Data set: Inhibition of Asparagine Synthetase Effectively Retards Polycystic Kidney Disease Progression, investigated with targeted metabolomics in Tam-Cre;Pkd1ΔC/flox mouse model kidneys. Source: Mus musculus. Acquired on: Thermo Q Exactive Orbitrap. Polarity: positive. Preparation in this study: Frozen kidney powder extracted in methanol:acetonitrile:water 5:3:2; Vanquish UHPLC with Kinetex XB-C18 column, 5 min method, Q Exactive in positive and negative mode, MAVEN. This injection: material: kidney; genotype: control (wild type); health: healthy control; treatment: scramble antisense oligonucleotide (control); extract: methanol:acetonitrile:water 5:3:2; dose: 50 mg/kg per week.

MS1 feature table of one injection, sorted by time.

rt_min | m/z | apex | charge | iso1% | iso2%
0.69 | 231.084 | 4.7e5 | - | - | -
0.69 | 112.018 | 4.5e5 | - | - | -
0.69 | 233.078 | 3.4e5 | - | - | -
0.69 | 131.501 | 2.6e5 | - | - | -
0.69 | 97.515 | 2.0e5 | - | - | -
0.69 | 184.986 | 1.8e5 | - | - | -
0.69 | 389.132 | 1.7e5 | - | - | -
0.69 | 124.039 | 1.6e5 | - | - | -
0.69 | 115.039 | 1.1e5 | - | - | -
0.70 | 239.149 | 1.3e6 | - | - | -
0.70 | 89.507 | 9.0e5 | - | - | -
0.70 | 111.020 | 8.5e5 | - | - | -
0.70 | 220.118 | 8.5e5 | - | - | -
0.70 | 188.071 | 7.5e5 | - | - | -
0.70 | 99.512 | 7.0e5 | - | - | -
0.70 | 182.985 | 5.9e5 | - | - | -
0.70 | 234.957 | 5.4e5 | - | - | -
0.70 | 474.069 | 5.1e5 | - | - | -
0.70 | 193.930 | 4.4e5 | - | - | -
0.70 | 113.964 | 4.4e5 | - | - | -
0.70 | 305.157 | 3.8e5 | - | - | -
0.70 | 284.207 | 3.7e5 | - | - | -
0.70 | 177.032 | 3.7e5 | - | - | -
0.70 | 275.110 | 3.6e5 | - | - | -
0.70 | 154.990 | 3.2e5 | - | - | -
0.70 | 291.907 | 3.1e5 | - | - | -
0.70 | 236.957 | 1.9e5 | - | - | -
0.70 | 224.948 | 1.3e5 | - | - | -
0.70 | 105.520 | 1.1e5 | - | - | -
0.70 | 116.995 | 9.1e4 | - | - | -
0.70 | 130.050 | 1.8e6 | - | - | -
0.70 | 251.037 | 8.6e5 | - | - | -
0.70 | 235.165 | 7.5e5 | 1 | 9 | -
0.70 | 100.076 | 7.4e5 | - | - | -
0.70 | 258.103 | 2.7e5 | - | - | -
0.70 | 240.180 | 2.6e5 | - | - | -
0.70 | 361.222 | 2.4e5 | - | - | -
0.70 | 211.941 | 2.1e5 | - | - | -
0.70 | 195.003 | 1.9e5 | - | - | -
0.70 | 201.927 | 1.7e5 | - | - | -
0.70 | 267.041 | 1.2e5 | - | - | -
0.70 | 425.044 | 1.2e5 | - | - | -
0.70 | 277.918 | 1.1e5 | - | - | -
0.70 | 490.074 | 1.0e5 | - | - | -
0.71 | 173.021 | 1.2e6 | 1 | 5 | -
0.71 | 202.078 | 1.1e6 | - | - | -
0.71 | 223.999 | 1.6e5 | - | - | -
0.71 | 100.989 | 1.3e5 | - | - | -
0.71 | 238.045 | 1.3e5 | - | - | -
0.71 | 405.238 | 1.2e5 | - | - | -
0.71 | 164.008 | 1.0e5 | - | - | -
0.71 | 100.040 | 9.5e4 | - | - | -
0.71 | 157.026 | 8.5e4 | - | - | -
0.71 | 213.026 | 8.1e4 | - | - | -
0.71 | 496.051 | 7.5e4 | - | - | -
0.71 | 343.211 | 3.2e5 | 1 | 25 | -
0.71 | 140.011 | 2.7e5 | - | - | -
0.71 | 275.053 | 1.8e5 | - | - | -
0.71 | 387.010 | 1.0e5 | - | - | -
0.71 | 271.227 | 9.8e4 | - | - | -
0.71 | 334.036 | 8.9e4 | - | - | -
0.71 | 155.010 | 6.6e5 | - | - | -
0.71 | 215.043 | 1.6e5 | - | - | -
0.71 | 347.025 | 1.1e5 | - | - | -
0.71 | 254.160 | 7.8e4 | - | - | -
0.72 | 372.545 | 9.9e5 | 2 | 23 | -
0.72 | 246.170 | 5.2e5 | 1 | 13 | -
0.72 | 744.083 | 2.8e5 | 1 | 24 | -
0.72 | 332.048 | 1.8e5 | - | - | -
0.72 | 667.083 | 1.0e5 | - | - | -
0.72 | 316.025 | 9.7e4 | - | - | -
0.72 | 113.000 | 1.2e6 | - | - | -
0.72 | 560.079 | 6.6e5 | 1 | 19 | -
0.72 | 574.095 | 2.5e5 | 1 | 16 | -
0.72 | 187.037 | 7.6e4 | - | - | -
0.73 | 308.082 | 1.6e5 | - | - | -
0.73 | 663.088 | 1.3e5 | - | - | -
0.73 | 326.046 | 1.0e5 | - | - | -
0.73 | 274.014 | 9.8e4 | - | - | -
0.73 | 187.000 | 9.6e4 | - | - | -
0.73 | 351.059 | 7.7e4 | - | - | -
0.73 | 130.159 | 1.3e5 | - | - | -
0.74 | 176.038 | 2.2e5 | - | - | -
0.74 | 331.076 | 7.6e4 | - | - | -
0.74 | 283.175 | 6.5e5 | 1 | 14 | -
0.74 | 371.036 | 3.4e5 | - | - | -
0.74 | 386.047 | 1.1e5 | - | - | -
0.74 | 373.548 | 7.1e4 | - | - | -
0.74 | 297.154 | 6.8e4 | - | - | -
0.75 | 308.103 | 8.2e4 | - | - | -
0.75 | 137.046 | 1.3e6 | - | - | -
0.75 | 229.907 | 2.4e5 | - | - | -
0.75 | 327.201 | 1.3e5 | - | - | -
0.75 | 210.135 | 1.1e5 | - | - | -
0.75 | 79.021 | 7.1e4 | - | - | -
0.75 | 84.045 | 6.9e5 | - | - | -
0.75 | 98.986 | 2.9e5 | - | - | -
0.76 | 205.064 | 2.5e5 | - | - | -
0.76 | 231.904 | 9.2e4 | - | - | -
0.76 | 74.096 | 3.5e5 | - | - | -
0.76 | 131.930 | 2.2e5 | - | - | -
0.77 | 284.134 | 1.6e5 | - | - | -
0.77 | 147.030 | 7.3e4 | - | - | -
0.77 | 172.956 | 1.3e6 | 1 | 4 | 32
0.77 | 448.291 | 4.1e5 | 1 | 25 | -
0.77 | 149.940 | 1.6e5 | - | - | -
0.77 | 246.091 | 1.3e5 | - | - | -
0.77 | 159.028 | 9.8e4 | - | - | -
0.77 | 142.948 | 9.1e4 | - | - | -
0.77 | 170.961 | 8.8e4 | - | - | -
0.78 | 167.013 | 7.3e4 | - | - | -
0.78 | 85.076 | 6.7e4 | - | - | -
0.78 | 113.071 | 1.1e5 | - | - | -
0.79 | 332.048 | 1.4e5 | - | - | -
0.80 | 105.520 | 2.5e5 | - | - | -
0.80 | 127.979 | 2.1e5 | - | - | -
0.80 | 88.076 | 2.0e5 | - | - | -
0.80 | 110.522 | 1.7e5 | - | - | -
0.80 | 450.019 | 1.0e5 | - | - | -
0.80 | 134.039 | 7.8e4 | - | - | -
0.80 | 110.020 | 1.7e6 | - | - | -
0.80 | 99.014 | 3.8e5 | - | - | -
0.80 | 145.990 | 1.3e5 | - | - | -
0.80 | 168.983 | 1.1e5 | - | - | -
0.80 | 99.012 | 9.3e4 | - | - | -
0.80 | 261.491 | 3.2e5 | - | - | -
0.80 | 169.006 | 6.8e4 | - | - | -
0.81 | 428.037 | 9.9e5 | 1 | 11 | -
0.81 | 345.894 | 8.8e4 | - | - | -
0.81 | 526.954 | 7.5e4 | - | - | -
0.81 | 182.029 | 1.9e5 | - | - | -
0.81 | 175.942 | 7.4e4 | - | - | -
0.82 | 319.955 | 1.2e5 | - | - | -
0.82 | 261.995 | 1.1e5 | - | - | -
0.83 | 140.996 | 8.9e4 | - | - | -
0.84 | 222.504 | 9.3e4 | - | - | -
0.85 | 142.966 | 1.2e5 | - | - | -
0.85 | 574.095 | 2.5e5 | 1 | 21 | -
0.86 | 182.985 | 1.3e6 | - | - | -
0.86 | 159.969 | 5.2e5 | - | - | -
0.86 | 608.089 | 4.9e5 | - | - | -
0.86 | 330.073 | 2.1e5 | - | - | -
0.86 | 278.572 | 1.8e5 | - | - | -
0.86 | 309.089 | 1.5e5 | - | - | -
0.86 | 179.048 | 1.3e5 | - | - | -
0.86 | 222.112 | 1.3e5 | - | - | -
0.86 | 173.980 | 1.0e5 | - | - | -
0.86 | 128.951 | 9.5e4 | - | - | -
0.86 | 144.957 | 7.7e4 | - | - | -
0.86 | 233.059 | 6.6e4 | - | - | -
0.86 | 251.070 | 4.4e5 | - | - | -
0.86 | 150.058 | 2.3e5 | - | - | -
0.86 | 169.061 | 1.1e5 | - | - | -
0.86 | 224.128 | 1.1e5 | - | - | -
0.87 | 148.043 | 6.5e5 | - | - | -
0.87 | 166.053 | 3.0e5 | - | - | -
0.87 | 140.987 | 2.5e5 | - | - | -
0.87 | 613.159 | 2.1e5 | 1 | 25 | -
0.87 | 185.983 | 1.8e5 | - | - | -
0.87 | 159.028 | 1.8e5 | - | - | -
0.87 | 193.068 | 1.5e5 | - | - | -
0.87 | 110.522 | 1.1e5 | - | - | -
0.87 | 334.043 | 1.0e5 | - | - | -
0.87 | 285.993 | 1.0e5 | - | - | -
0.87 | 275.009 | 8.7e4 | - | - | -
0.87 | 371.604 | 1.9e6 | 2 | 28 | -
0.87 | 130.050 | 1.3e6 | 1 | 5 | -
0.87 | 153.041 | 8.2e5 | 1 | 7 | -
0.87 | 333.570 | 5.4e5 | 2 | 21 | -
0.87 | 248.149 | 4.3e5 | 1 | 10 | -
0.87 | 99.014 | 3.6e5 | - | - | -
0.87 | 113.035 | 2.9e5 | - | - | -
0.87 | 230.982 | 2.2e5 | - | - | -
0.87 | 290.135 | 2.2e5 | - | - | -
0.87 | 215.016 | 2.1e5 | - | - | -
0.87 | 137.988 | 2.0e5 | - | - | -
0.87 | 233.982 | 2.0e5 | - | - | -
0.87 | 349.118 | 1.7e5 | - | - | -
0.87 | 287.980 | 1.7e5 | - | - | -
0.87 | 158.118 | 1.6e5 | - | - | -
0.87 | 372.602 | 1.4e5 | - | - | -
0.87 | 245.077 | 1.4e5 | - | - | -
0.87 | 269.101 | 1.3e5 | - | - | -
0.87 | 666.132 | 1.2e5 | - | - | -
0.87 | 250.038 | 1.1e5 | - | - | -
0.87 | 362.086 | 1.1e5 | - | - | -
0.87 | 242.982 | 1.1e5 | - | - | -
0.87 | 169.977 | 1.1e5 | - | - | -
0.87 | 343.094 | 9.7e4 | - | - | -
0.88 | 182.081 | 1.3e6 | 1 | 10 | -
0.88 | 437.134 | 1.2e6 | 1 | 15 | 4
0.88 | 261.058 | 2.7e5 | - | - | -
0.88 | 79.018 | 2.1e5 | - | - | -
0.88 | 165.055 | 2.0e5 | - | - | -
0.88 | 133.515 | 9.0e4 | - | - | -
0.88 | 436.126 | 8.4e4 | - | - | -
0.88 | 206.048 | 7.9e4 | - | - | -
0.88 | 202.029 | 6.8e4 | - | - | -
0.88 | 269.088 | 6.6e5 | 1 | 11 | -
0.88 | 205.064 | 3.6e5 | 1 | 9 | -
